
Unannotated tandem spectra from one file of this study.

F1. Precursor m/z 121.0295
|ProductMz|Rel. Int.|
|-----|-----|
|100.9135|23|
|92.0267|21|
|70.1431|100|
|51.5511|22|

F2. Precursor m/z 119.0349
|ProductMz|Rel. Int.|
|-----|-----|
|119.0345|12|
|101.9240|11|
|75.0077|4|
|73.0288|6|
|62.9773|4|
|61.0490|4|
|59.0133|100|
|50.8977|4|

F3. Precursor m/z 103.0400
|ProductMz|Rel. Int.|
|-----|-----|
|97.2043|10|
|70.4847|37|
|62.4534|10|
|59.0134|100|
|51.5370|10|

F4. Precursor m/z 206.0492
|ProductMz|Rel. Int.|
|-----|-----|
|206.0494|7|
|191.0262|10|
|164.0385|18|
|142.0513|15|
|115.0273|19|
|98.0612|52|
|86.0247|41|
|84.0452|22|
|79.9568|4|
|76.9702|4|
|72.0089|100|
|69.9329|8|
|60.9750|4|

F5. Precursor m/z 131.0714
|ProductMz|Rel. Int.|
|-----|-----|
|118.9661|19|
|98.0959|5|
|69.9911|37|
|69.9708|34|
|59.0134|100|

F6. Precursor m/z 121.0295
|ProductMz|Rel. Int.|
|-----|-----|
|117.8577|97|
|111.8806|80|
|111.1462|92|
|103.1202|93|
|61.9537|100|

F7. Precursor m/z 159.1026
|ProductMz|Rel. Int.|
|-----|-----|
|159.1028|6|
|59.0134|100|

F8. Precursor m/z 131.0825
|ProductMz|Rel. Int.|
|-----|-----|
|131.0825|100|
|118.8538|1|
|88.0402|2|
|85.0771|1|
|83.0613|3|
|69.9873|1|
|69.9597|2|
|54.0146|1|

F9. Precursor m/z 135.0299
|ProductMz|Rel. Int.|
|-----|-----|
|99.9258|23|
|75.0085|100|
|72.9927|5|
|69.9063|15|
|59.0133|7|
